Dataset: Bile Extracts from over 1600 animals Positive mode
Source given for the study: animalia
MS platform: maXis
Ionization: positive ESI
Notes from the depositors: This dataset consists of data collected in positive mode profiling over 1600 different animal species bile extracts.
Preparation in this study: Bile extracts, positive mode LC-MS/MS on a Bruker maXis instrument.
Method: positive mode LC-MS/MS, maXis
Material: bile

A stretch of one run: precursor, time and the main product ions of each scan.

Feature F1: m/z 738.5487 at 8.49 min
BEGIN PEAKS
  738.550|100
  184.074|30
  558.480|14
  682.478|10
  146.986|6
  554.484|6
  559.494|6
  683.485|5
  559.458|4
  678.485|3
  576.502|3
  725.530|3
  555.506|3
  542.486|2
  680.469|2
  667.487|2
  678.438|2
  666.458|2
END PEAKS

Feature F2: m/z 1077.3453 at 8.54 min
BEGIN PEAKS
  725.554|100
  726.558|46
  666.482|16
  727.560|12
  667.487|8
  726.426|3
  184.075|3
END PEAKS

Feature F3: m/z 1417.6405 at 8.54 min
BEGIN PEAKS
  703.573|100
  184.074|84
  725.554|45
  704.576|41
  1406.149|28
  1407.151|24
  726.554|18
  1408.165|11
  705.578|10
  185.078|5
  727.565|4
  1409.154|4
  666.480|3
  886.645|3
  887.642|2
  706.579|2
END PEAKS

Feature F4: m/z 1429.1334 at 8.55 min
BEGIN PEAKS
  725.555|100
  726.559|44
  1429.134|42
  727.563|11
  666.483|6
  667.487|2
END PEAKS

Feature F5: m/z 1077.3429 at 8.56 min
BEGIN PEAKS
  725.554|100
  726.558|43
  666.482|17
  727.561|12
  667.488|6
  728.564|2
END PEAKS

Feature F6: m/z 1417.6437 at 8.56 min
BEGIN PEAKS
  703.572|100
  184.074|90
  725.556|53
  704.577|50
  1406.151|29
  726.558|27
  1407.159|26
  1408.161|11
  705.579|11
  727.561|8
  725.451|5
  185.075|5
  666.483|4
  704.451|3
  706.574|3
  886.629|3
  1409.185|3
  1409.131|3
END PEAKS

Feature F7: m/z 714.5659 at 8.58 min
BEGIN PEAKS
  184.074|100
  666.482|15
  542.488|12
  667.486|7
  185.077|6
  703.570|5
  543.492|4
  146.982|2
  704.570|2
END PEAKS

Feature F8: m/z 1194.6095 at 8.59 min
BEGIN PEAKS
  725.554|100
  726.557|46
  727.557|14
  666.480|9
  667.475|5
  725.350|4
  726.397|3
  727.452|2
  728.565|2
END PEAKS

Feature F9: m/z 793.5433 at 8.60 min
BEGIN PEAKS
  666.481|100
  542.489|80
  725.556|75
  184.072|56
  543.490|35
  667.476|33
  726.559|32
  146.984|26
  185.077|11
  668.502|9
  727.563|6
  164.996|5
  544.501|5
  737.491|4
  544.463|4
  542.348|3
  725.404|3
  727.486|3
END PEAKS

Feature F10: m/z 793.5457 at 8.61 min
BEGIN PEAKS
  542.488|100
  666.480|90
  725.555|71
  184.074|53
  667.484|37
  543.493|28
  726.553|24
  146.981|24
  725.450|11
  668.483|9
  185.075|9
  727.551|8
  544.496|7
  666.334|6
  520.508|4
  543.413|3
  613.484|3
  790.599|3
END PEAKS

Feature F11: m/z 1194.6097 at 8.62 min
BEGIN PEAKS
  725.554|100
  726.558|44
  666.477|12
  727.563|12
  725.389|5
  667.482|5
  726.441|4
  725.346|4
END PEAKS

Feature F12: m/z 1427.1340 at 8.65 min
BEGIN PEAKS
  725.555|100
  726.559|48
  727.565|12
  666.479|4
END PEAKS

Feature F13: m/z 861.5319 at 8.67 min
BEGIN PEAKS
  666.480|100
  725.559|83
  542.488|74
  667.483|56
  543.491|40
  726.564|32
  146.983|31
  727.568|10
  722.565|9
  668.502|7
  666.326|6
  723.561|6
  668.458|6
  542.401|6
  544.472|5
  184.071|5
  666.578|5
  725.410|5
END PEAKS

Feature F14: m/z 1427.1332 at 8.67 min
BEGIN PEAKS
  725.556|100
  726.559|41
  727.559|11
  666.483|5
  728.569|2
END PEAKS

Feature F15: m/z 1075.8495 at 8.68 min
BEGIN PEAKS
  725.555|100
  726.558|42
  666.481|15
  727.560|11
  667.484|6
  542.486|2
END PEAKS

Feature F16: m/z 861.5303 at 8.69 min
BEGIN PEAKS
  666.479|100
  542.489|86
  725.556|79
  667.488|42
  726.561|39
  543.491|28
  146.983|17
  727.568|16
  668.484|11
  184.076|10
  544.489|7
  725.424|7
  722.556|6
  520.504|5
  542.392|5
  663.471|5
  858.158|4
  666.342|4
END PEAKS

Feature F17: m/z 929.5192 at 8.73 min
BEGIN PEAKS
  725.554|100
  666.485|66
  726.549|35
  542.490|29
  667.490|23
  543.494|15
  625.522|12
  727.556|9
  146.985|7
  726.434|5
  626.508|5
  668.497|4
  625.400|4
  666.354|4
  723.554|4
  188.098|3
  542.334|3
  184.067|3
END PEAKS

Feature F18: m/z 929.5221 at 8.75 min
BEGIN PEAKS
  725.557|100
  726.560|38
  666.474|37
  542.490|31
  667.482|16
  667.446|9
  146.985|8
  625.525|8
  626.523|7
  727.541|7
  543.492|7
  543.471|6
  668.488|6
  725.420|5
  625.492|5
  339.287|4
  290.045|4
  520.513|3
END PEAKS

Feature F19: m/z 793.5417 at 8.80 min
BEGIN PEAKS
  666.479|100
  542.486|93
  725.552|71
  667.485|40
  726.558|33
  543.490|32
  146.984|23
  184.074|18
  668.487|10
  544.497|7
  727.557|7
  542.348|4
  520.514|3
  667.362|3
  502.447|2
  502.486|2
  502.510|2
  164.995|2
END PEAKS

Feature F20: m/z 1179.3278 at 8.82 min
BEGIN PEAKS
  725.555|100
  726.555|51
  727.562|17
  666.473|13
  667.489|9
  184.075|7
  725.403|7
  728.554|5
  794.529|4
  793.513|4
  794.563|3
  726.410|3
  725.339|3
END PEAKS

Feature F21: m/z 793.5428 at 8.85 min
BEGIN PEAKS
  542.488|100
  666.483|96
  725.554|75
  543.491|39
  667.483|37
  726.561|31
  146.984|18
  184.075|16
  668.477|8
  727.555|7
  544.499|6
  185.079|5
  667.358|3
  725.358|2
  543.366|2
  502.501|2
  146.951|2
  667.318|2
END PEAKS

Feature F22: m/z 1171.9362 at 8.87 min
BEGIN PEAKS
  725.554|100
  726.560|39
  666.481|29
  184.074|13
  667.484|10
  727.581|10
  727.544|7
  542.482|5
  543.494|4
  668.490|4
  727.495|4
  726.412|3
  146.983|3
  725.350|2
  728.565|2
END PEAKS

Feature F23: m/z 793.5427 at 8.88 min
BEGIN PEAKS
  666.483|100
  542.488|96
  725.556|71
  667.487|38
  543.491|32
  726.561|29
  146.983|20
  184.075|20
  668.487|8
  727.550|8
  544.502|6
  185.079|4
  520.507|3
  502.496|3
  542.334|2
  543.395|2
  728.559|2
  164.994|2
END PEAKS

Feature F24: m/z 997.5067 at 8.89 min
BEGIN PEAKS
  725.558|100
  666.487|49
  726.558|48
  667.494|18
  542.487|16
  543.489|11
  727.555|11
  995.616|7
  146.976|6
  667.432|6
  666.396|5
  668.504|4
  553.371|4
  669.503|4
  313.184|3
  727.492|3
  728.566|3
  725.385|3
END PEAKS

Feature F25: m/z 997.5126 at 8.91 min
BEGIN PEAKS
  725.559|100
  666.482|49
  726.561|44
  667.472|21
  542.491|19
  727.560|17
  543.491|10
  668.495|6
  727.513|5
  666.368|4
  725.387|4
  184.065|3
  667.366|3
  793.540|3
  302.048|3
  782.496|3
  471.198|3
  738.512|3
END PEAKS

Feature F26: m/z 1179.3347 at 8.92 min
BEGIN PEAKS
  725.556|100
  726.561|55
  727.572|16
  666.487|16
  725.411|12
  184.077|10
  793.565|8
  703.562|7
  667.490|7
  728.570|7
  793.499|6
  104.106|3
  811.596|3
  668.482|3
  666.336|3
  724.549|3
  542.485|2
END PEAKS

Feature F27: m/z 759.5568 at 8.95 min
BEGIN PEAKS
  184.074|100
  725.553|32
  726.565|22
  666.477|20
  667.490|14
  542.497|8
  185.074|8
  727.560|7
  543.491|7
  146.983|6
  725.426|5
  667.415|5
  164.011|4
  757.514|3
  186.082|3
  726.480|3
  542.445|3
  668.497|3
END PEAKS

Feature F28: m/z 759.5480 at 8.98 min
BEGIN PEAKS
  184.075|100
  725.560|54
  666.485|26
  726.560|22
  542.490|20
  185.083|10
  667.493|7
  146.980|5
  543.481|5
  757.508|5
  164.016|4
  186.084|4
  726.470|4
  725.343|4
  623.495|3
  702.459|3
  756.530|3
  339.286|3
END PEAKS

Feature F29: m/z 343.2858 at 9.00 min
BEGIN PEAKS
  184.073|100
  264.271|60
  184.045|13
  185.075|7
  265.269|7
  264.209|4
  124.999|4
  265.180|3
  256.262|3
  98.985|2
  190.140|2
  104.115|2
  103.075|2
END PEAKS

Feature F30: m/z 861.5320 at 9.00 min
BEGIN PEAKS
  725.556|100
  666.480|98
  542.488|72
  726.561|36
  667.476|30
  543.497|24
  146.982|17
  727.561|10
  544.499|8
  668.495|8
  725.390|4
  669.482|3
  542.375|3
  728.553|3
  725.341|3
  206.056|2
  727.503|2
  726.413|2
END PEAKS

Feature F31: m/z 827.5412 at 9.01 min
BEGIN PEAKS
  725.552|100
  184.071|63
  726.553|39
  666.485|35
  305.979|27
  769.469|14
  667.486|11
  305.893|10
  725.434|10
  793.561|10
  184.040|10
  727.570|9
  355.070|9
  726.455|9
  667.432|8
  645.490|8
  184.010|8
  668.484|7
END PEAKS

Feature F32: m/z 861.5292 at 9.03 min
BEGIN PEAKS
  666.482|100
  725.558|98
  542.489|80
  726.555|47
  667.486|38
  543.492|32
  146.984|17
  727.562|11
  668.482|10
  542.405|6
  725.411|6
  544.487|5
  520.518|3
  544.451|3
  164.999|3
  184.080|3
  667.306|2
  728.574|2
END PEAKS

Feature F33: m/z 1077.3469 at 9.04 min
BEGIN PEAKS
  725.558|100
  726.560|39
  666.485|15
  727.556|13
  667.468|5
  728.547|3
  668.486|2
END PEAKS

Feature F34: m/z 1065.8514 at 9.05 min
BEGIN PEAKS
  184.074|100
  725.556|99
  726.561|42
  703.574|26
  704.582|15
  666.489|9
  727.566|9
  793.562|6
  793.509|5
  667.487|5
  185.076|5
  726.383|3
  705.580|3
  705.553|3
  727.458|3
  794.550|3
  929.494|3
  725.342|2
END PEAKS

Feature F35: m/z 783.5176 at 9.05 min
BEGIN PEAKS
  184.072|100
  542.491|85
  146.983|77
  666.484|74
  725.549|51
  405.309|44
  667.494|30
  543.493|27
  599.506|26
  726.572|20
  781.190|19
  726.549|19
  542.435|16
  781.163|14
  423.317|13
  646.486|11
  601.525|11
  164.011|11
END PEAKS

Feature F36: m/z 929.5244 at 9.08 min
BEGIN PEAKS
  725.558|100
  666.484|65
  726.562|47
  542.491|34
  667.483|21
  543.495|13
  727.561|12
  726.449|6
  667.401|5
  146.984|5
  668.502|5
  544.481|4
  226.954|4
  628.534|4
  290.045|3
  728.568|3
  727.420|2
  666.347|2
END PEAKS

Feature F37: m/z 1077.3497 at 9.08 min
BEGIN PEAKS
  725.557|100
  726.562|48
  666.480|17
  727.566|11
  667.467|6
  725.422|5
  726.433|4
  728.574|2
  184.078|2
  725.334|2
END PEAKS

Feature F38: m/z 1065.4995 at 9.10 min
BEGIN PEAKS
  725.558|100
  184.075|82
  726.566|45
  703.569|22
  704.576|12
  793.541|9
  666.483|9
  727.560|8
  794.552|7
  185.072|6
  667.498|3
  726.367|3
  667.431|3
  705.559|3
  997.511|3
  795.565|3
  542.493|3
  929.519|2
END PEAKS

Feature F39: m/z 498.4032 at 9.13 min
BEGIN PEAKS
  498.403|100
  470.408|17
  158.967|16
  226.951|13
  191.106|12
  471.405|7
  184.895|2
  277.046|2
  318.873|2
  455.295|2
  469.785|2
  109.086|2
  135.002|2
  495.345|2
  496.407|2
END PEAKS

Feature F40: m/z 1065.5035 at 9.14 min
BEGIN PEAKS
  725.558|100
  726.563|41
  184.075|41
  666.479|27
  667.483|12
  727.557|11
  542.494|11
  793.538|7
  703.568|6
  668.478|6
  185.076|6
  543.492|6
  725.316|6
  727.503|5
  726.427|4
  226.948|4
  726.376|4
  725.368|3
END PEAKS

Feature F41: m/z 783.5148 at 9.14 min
BEGIN PEAKS
  184.076|100
  666.486|91
  542.490|74
  725.561|54
  146.982|47
  781.187|28
  726.556|28
  543.492|24
  667.491|23
  645.492|18
  125.001|14
  542.423|13
  185.071|12
  544.281|11
  743.457|9
  667.420|8
  645.445|7
  542.377|7
END PEAKS

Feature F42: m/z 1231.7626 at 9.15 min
BEGIN PEAKS
  1157.692|100
  1158.695|73
  1231.763|64
  1118.633|29
  1159.694|29
  725.554|26
  1175.710|22
  1156.695|18
  1117.631|15
  1119.648|15
  1176.709|14
  1198.777|12
  1160.698|10
  726.565|10
  1120.642|9
  1213.774|9
  1214.759|9
  1174.686|9
END PEAKS

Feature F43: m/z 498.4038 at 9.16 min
BEGIN PEAKS
  498.406|100
  226.954|17
  470.393|15
  192.113|8
  191.104|6
  158.963|5
  399.336|5
  220.115|4
  471.403|4
END PEAKS

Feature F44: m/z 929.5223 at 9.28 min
BEGIN PEAKS
  627.531|100
  628.530|44
  725.551|43
  666.473|32
  341.303|31
  726.552|25
  188.096|23
  203.179|17
  220.044|14
  542.494|13
  667.476|12
  627.404|10
  727.565|10
  341.260|9
  342.307|9
  268.056|8
  543.492|8
  267.270|7
END PEAKS

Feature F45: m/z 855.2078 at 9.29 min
BEGIN PEAKS
  855.208|100
  184.076|13
  542.491|3
  666.483|3
  669.471|2
  725.558|2
  357.068|2
  356.069|2
  726.551|2
  146.985|2
  667.494|2
  670.474|2
  355.065|2
  299.048|2
  285.015|1
  359.035|1
  360.027|1
  224.065|1
END PEAKS

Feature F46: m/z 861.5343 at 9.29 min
BEGIN PEAKS
  858.209|100
  859.218|71
  666.478|62
  725.559|52
  542.486|42
  857.212|37
  726.552|26
  543.489|24
  667.472|21
  667.500|17
  146.982|13
  301.215|9
  858.063|9
  544.497|8
  727.565|7
  542.402|7
  859.041|7
  725.403|7
END PEAKS

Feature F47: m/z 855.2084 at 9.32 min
BEGIN PEAKS
  855.208|100
  356.072|2
  355.073|2
  184.072|2
  357.065|1
  666.483|1
  359.022|1
  542.492|1
  669.482|1
  360.028|1
  146.982|1
  299.062|1
  431.083|1
  285.015|1
  726.572|1
  225.042|1
  361.023|1
  300.066|1
END PEAKS

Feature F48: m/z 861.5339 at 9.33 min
BEGIN PEAKS
  858.210|100
  859.204|61
  725.555|37
  666.482|35
  857.209|24
  542.488|24
  726.558|18
  667.486|18
  858.099|12
  543.496|10
  725.464|7
  146.982|6
  727.570|4
  859.053|4
  544.499|3
  796.628|3
  857.072|3
  301.206|3
END PEAKS

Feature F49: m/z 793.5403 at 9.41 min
BEGIN PEAKS
  666.481|100
  542.487|93
  725.550|66
  667.482|43
  726.556|32
  543.487|25
  146.983|21
  184.070|14
  560.498|11
  164.012|9
  727.550|9
  561.465|9
  666.355|7
  668.491|7
  542.412|7
  727.461|6
  668.449|6
  560.445|5
END PEAKS

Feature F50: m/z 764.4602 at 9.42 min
BEGIN PEAKS
  158.964|100
  226.952|44
  560.503|30
  561.502|12
  184.068|8
  623.494|6
  200.950|5
  159.964|4
  216.927|4
  227.960|4
  164.008|3
  131.083|3
  361.040|3
  561.446|3
  146.975|3
  337.183|3
  562.499|3
  717.462|3
END PEAKS

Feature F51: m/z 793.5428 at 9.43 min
BEGIN PEAKS
  542.486|100
  666.483|95
  725.557|62
  543.490|43
  667.487|41
  726.556|31
  146.983|16
  184.071|13
  668.486|11
  544.496|10
  560.503|9
  727.557|9
  543.432|8
  542.357|8
  669.493|6
  520.500|6
  726.465|5
  666.350|5
END PEAKS

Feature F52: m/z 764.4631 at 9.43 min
BEGIN PEAKS
  158.966|100
  226.949|57
  560.500|34
  561.511|16
  184.075|12
  623.491|10
  245.226|8
  200.955|7
  621.481|7
  560.404|5
  184.047|5
  218.929|5
  560.262|5
  165.169|4
  624.497|4
  185.064|4
  314.298|4
END PEAKS

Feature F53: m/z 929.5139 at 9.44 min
BEGIN PEAKS
  725.560|100
  666.477|59
  726.565|41
  667.480|26
  542.495|24
  794.625|20
  726.515|20
  627.531|16
  727.574|12
  226.943|11
  543.470|11
  188.096|9
  628.538|9
  341.298|8
  725.407|8
  666.383|8
  727.527|8
  561.490|7
END PEAKS

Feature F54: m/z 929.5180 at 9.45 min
BEGIN PEAKS
  725.559|100
  666.481|88
  542.488|45
  726.560|41
  667.499|27
  725.499|26
  727.565|22
  794.582|15
  627.540|14
  543.484|14
  795.587|11
  341.312|11
  628.529|11
  666.364|10
  158.966|10
  627.493|9
  793.530|9
  290.046|8
END PEAKS

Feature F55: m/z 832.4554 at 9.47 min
BEGIN PEAKS
  226.955|100
  158.965|58
  184.075|51
  560.498|19
  299.058|13
  294.939|9
  561.510|7
  357.067|7
  158.922|6
  355.076|6
  146.981|6
  239.113|5
  651.592|5
  225.045|5
  356.076|5
  355.035|5
  358.064|5
  227.942|5
END PEAKS

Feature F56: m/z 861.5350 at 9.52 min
BEGIN PEAKS
  666.482|100
  725.561|77
  542.490|76
  667.492|46
  726.553|29
  543.497|26
  146.987|20
  794.608|18
  301.207|16
  725.460|16
  668.491|11
  544.497|8
  226.953|8
  727.557|7
  859.216|7
  859.175|6
  795.601|6
  666.321|6
END PEAKS

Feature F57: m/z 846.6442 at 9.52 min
BEGIN PEAKS
  846.645|100
  725.567|6
  226.962|4
  666.512|3
  542.490|3
  264.054|3
  789.476|3
  725.525|2
  447.171|2
  569.355|2
  359.021|2
  790.511|2
  484.326|2
  782.620|2
  726.546|2
  200.967|2
END PEAKS

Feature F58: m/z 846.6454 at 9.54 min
BEGIN PEAKS
  846.641|100
  666.487|5
  226.956|4
  200.956|3
  725.558|3
  216.923|3
  542.500|3
  782.583|2
  310.924|2
  309.136|2
  665.488|2
  543.321|2
  291.154|2
  184.871|2
  666.052|2
END PEAKS

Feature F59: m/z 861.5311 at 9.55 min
BEGIN PEAKS
  666.485|100
  725.560|94
  542.490|65
  667.487|51
  726.561|42
  543.497|36
  727.568|15
  544.497|12
  794.599|11
  725.413|10
  226.954|10
  146.977|9
  668.499|9
  795.619|9
  666.381|8
  858.216|8
  727.530|6
  794.550|6
END PEAKS

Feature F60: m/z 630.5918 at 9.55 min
BEGIN PEAKS
  598.564|100
  630.593|71
  560.501|71
  599.571|55
  562.511|42
  561.511|29
  600.568|15
  350.318|15
  378.347|14
  561.457|12
  598.465|10
  628.552|10
  226.957|8
  563.517|8
  562.442|8
  560.409|8
  598.399|7
  109.104|6
END PEAKS
